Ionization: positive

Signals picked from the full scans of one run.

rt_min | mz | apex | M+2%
17.74 | 589.545 | 3.2e1 | -
17.74 | 366.325 | 1.5e1 | -
17.74 | 705.715 | 1.4e1 | -
17.75 | 554.571 | 5.2e1 | -
17.75 | 676.673 | 5.0e1 | -
17.75 | 565.548 | 4.6e1 | -
17.75 | 526.537 | 4.4e1 | -
17.75 | 524.522 | 4.3e1 | -
17.75 | 652.684 | 4.0e1 | -
17.75 | 549.521 | 3.4e1 | -
17.75 | 510.505 | 2.9e1 | -
17.75 | 627.559 | 2.4e1 | -
17.75 | 509.487 | 2.4e1 | -
17.75 | 339.354 | 1.5e1 | -
17.76 | 568.590 | 4.9e1 | -
17.76 | 658.621 | 4.6e1 | -
17.76 | 575.540 | 3.7e1 | -
17.76 | 649.646 | 3.6e1 | -
17.76 | 603.556 | 3.3e1 | -
17.76 | 573.511 | 3.3e1 | -
17.76 | 532.478 | 3.2e1 | -
17.76 | 545.477 | 2.8e1 | -
17.76 | 702.678 | 2.8e1 | -
17.76 | 498.507 | 2.2e1 | -
17.76 | 733.562 | 2.1e1 | -
17.77 | 664.684 | 4.2e1 | -
17.77 | 600.548 | 3.5e1 | -
17.77 | 313.240 | 3.4e1 | -
17.77 | 688.679 | 3.3e1 | -
17.77 | 547.492 | 3.3e1 | -
17.77 | 557.483 | 2.3e1 | -
17.77 | 507.464 | 2.0e1 | -
17.77 | 598.626 | 2.0e1 | -
17.77 | 394.357 | 1.7e1 | -
17.78 | 562.537 | 4.6e1 | -
17.78 | 792.562 | 4.4e1 | -
17.78 | 593.587 | 4.3e1 | -
17.78 | 537.517 | 3.7e1 | -
17.78 | 686.656 | 3.1e1 | -
17.78 | 406.335 | 2.8e1 | -
17.78 | 662.669 | 5.1e1 | -
17.78 | 609.626 | 3.6e1 | -
17.78 | 484.388 | 1.9e1 | -
17.78 | 526.426 | 1.8e1 | -
17.78 | 514.536 | 1.7e1 | -
17.79 | 934.525 | 1.9e1 | -
17.82 | 443.813 | 5.2e1 | -
17.82 | 109.968 | 4.9e1 | -
17.82 | 178.999 | 3.4e1 | -
17.83 | 463.824 | 4.6e1 | -
17.83 | 158.009 | 4.1e1 | -
17.83 | 103.509 | 3.9e1 | -
17.83 | 171.993 | 3.9e1 | -
17.83 | 201.981 | 3.4e1 | -
17.83 | 224.996 | 3.2e1 | -
17.83 | 272.890 | 5.1e1 | -
17.83 | 420.787 | 3.6e1 | -
17.83 | 592.646 | 3.0e1 | -
17.83 | 522.716 | 2.3e1 | -
17.84 | 124.962 | 3.4e1 | -
17.84 | 246.872 | 3.4e1 | -
17.85 | 130.013 | 2.4e1 | -
17.85 | 108.967 | 2.1e1 | -
17.86 | 434.718 | 1.6e1 | -
17.87 | 341.823 | 4.2e1 | -
17.87 | 314.826 | 1.9e1 | -
17.88 | 313.822 | 4.7e1 | -
17.88 | 212.884 | 2.2e1 | -
17.88 | 125.970 | 2.1e1 | -
17.88 | 546.660 | 2.0e1 | -
17.88 | 214.902 | 1.7e1 | -
17.88 | 248.868 | 1.5e1 | -
17.89 | 353.847 | 3.6e1 | -
17.89 | 370.842 | 3.1e1 | -
17.89 | 174.962 | 4.9e1 | -
17.89 | 293.868 | 3.2e1 | -
17.90 | 293.862 | 4.1e1 | -
17.90 | 262.873 | 3.6e1 | -
17.90 | 434.726 | 2.5e1 | -
17.90 | 112.518 | 1.5e1 | -
17.90 | 102.015 | 1.5e1 | -
17.91 | 299.906 | 4.2e1 | -
17.91 | 167.992 | 1.2e1 | -
17.93 | 270.888 | 4.8e1 | -
17.93 | 155.989 | 2.7e1 | -
17.93 | 109.023 | 2.3e1 | -
17.93 | 176.979 | 1.7e1 | -
17.93 | 108.964 | 1.6e1 | -
17.93 | 391.796 | 1.5e1 | -
17.94 | 163.994 | 2.1e1 | -
17.94 | 204.969 | 1.2e1 | -
17.94 | 137.983 | 3.6e1 | -
17.94 | 199.991 | 3.5e1 | -
17.94 | 144.984 | 2.8e1 | -
17.94 | 127.970 | 2.3e1 | -
17.95 | 304.892 | 4.7e1 | -
17.95 | 110.522 | 3.3e1 | -
17.95 | 136.463 | 1.3e1 | -
17.95 | 208.948 | 1.1e1 | -
17.96 | 184.983 | 3.8e1 | -
17.96 | 187.961 | 1.5e1 | -
17.96 | 247.949 | 1.3e1 | -
17.96 | 495.810 | 1.3e1 | -
17.96 | 148.475 | 1.2e1 | -
17.96 | 507.722 | 1.0e1 | -
17.97 | 156.972 | 5.0e1 | -
17.97 | 144.989 | 2.7e1 | -
17.97 | 185.923 | 1.5e1 | -
17.97 | 127.457 | 1.2e1 | -
17.97 | 105.968 | 1.1e1 | -
17.99 | 260.877 | 3.1e1 | -
17.99 | 138.994 | 2.5e1 | -
17.99 | 131.931 | 1.4e1 | -
17.99 | 334.791 | 1.2e1 | -
18.00 | 158.002 | 2.7e1 | -
18.00 | 124.961 | 1.3e1 | -
18.01 | 262.862 | 2.9e1 | -
18.01 | 525.712 | 1.1e1 | -
18.02 | 176.975 | 1.4e1 | -
18.03 | 409.798 | 1.8e1 | -
18.03 | 148.472 | 1.4e1 | -
18.04 | 263.876 | 3.5e1 | -
18.04 | 117.939 | 3.2e1 | -
18.04 | 140.966 | 2.4e1 | -
18.05 | 110.523 | 2.8e1 | -
18.05 | 129.960 | 1.7e1 | -
18.05 | 127.459 | 1.5e1 | -
18.05 | 130.016 | 1.4e1 | -
18.05 | 435.726 | 1.3e1 | -
18.06 | 480.729 | 2.9e1 | -
18.06 | 248.867 | 1.3e1 | -
18.06 | 420.801 | 1.2e1 | -
18.06 | 111.521 | 1.0e1 | -
18.06 | 117.968 | 9.5e0 | -
18.07 | 131.974 | 2.3e1 | -
18.07 | 126.960 | 1.8e1 | -
18.07 | 230.893 | 1.3e1 | -
18.08 | 158.009 | 1.6e1 | -
18.08 | 305.903 | 1.6e1 | -
18.08 | 296.855 | 1.0e1 | -
18.09 | 236.942 | 9.9e0 | -
18.10 | 185.925 | 1.4e1 | -
18.10 | 183.994 | 1.7e1 | -
18.11 | 509.727 | 3.0e1 | -
18.11 | 481.731 | 1.6e1 | -
18.12 | 143.965 | 4.2e1 | -
18.12 | 318.801 | 3.3e1 | -
18.12 | 131.977 | 1.9e1 | -
18.13 | 276.899 | 2.5e1 | -
18.13 | 160.973 | 1.2e1 | -
18.13 | 264.876 | 1.1e1 | -
18.14 | 453.785 | 3.1e1 | -
18.14 | 244.870 | 2.4e1 | -
18.14 | 247.870 | 2.2e1 | -
18.14 | 100.511 | 1.7e1 | -
18.15 | 244.875 | 2.9e1 | -
18.15 | 184.989 | 2.1e1 | -
18.16 | 115.971 | 4.0e1 | -
18.16 | 131.974 | 1.4e1 | -
18.16 | 127.967 | 1.1e1 | -
18.16 | 259.898 | 5.1e1 | -
18.16 | 480.719 | 3.3e1 | -
18.17 | 263.872 | 3.7e1 | -
18.17 | 512.832 | 1.8e1 | -
18.18 | 131.933 | 1.4e1 | -
18.18 | 288.891 | 1.2e1 | -
18.19 | 145.934 | 3.2e1 | -
18.19 | 126.971 | 1.9e1 | -
18.19 | 193.926 | 1.7e1 | -
18.19 | 361.798 | 1.1e1 | -
18.20 | 259.892 | 3.5e1 | -
18.20 | 409.796 | 1.3e1 | -
18.21 | 420.801 | 1.0e1 | -
18.22 | 263.874 | 3.6e1 | -
18.22 | 512.825 | 1.5e1 | -
18.22 | 172.002 | 1.5e1 | -
18.23 | 118.944 | 9.9e0 | -
18.24 | 304.896 | 2.6e1 | -
18.24 | 144.985 | 1.1e1 | -
18.26 | 141.001 | 1.4e1 | -
18.26 | 409.791 | 1.1e1 | -
18.27 | 117.942 | 2.5e1 | -
18.27 | 158.004 | 1.5e1 | -
18.27 | 287.897 | 4.9e1 | -
18.27 | 262.872 | 1.6e1 | -
18.27 | 235.874 | 1.2e1 | -
18.28 | 256.894 | 1.5e1 | -
18.29 | 169.981 | 1.0e1 | -
18.34 | 117.938 | 2.7e1 | -
18.37 | 118.949 | 2.7e1 | -
18.38 | 145.936 | 4.1e1 | -
18.38 | 156.970 | 1.1e1 | -
18.38 | 142.963 | 4.6e1 | -
18.38 | 143.964 | 4.4e1 | -
18.38 | 263.869 | 2.6e1 | -
18.39 | 363.800 | 2.5e1 | -
18.42 | 149.962 | 1.2e1 | -
18.44 | 163.947 | 1.3e1 | -
18.46 | 145.937 | 4.8e1 | -
18.46 | 169.982 | 1.0e1 | -
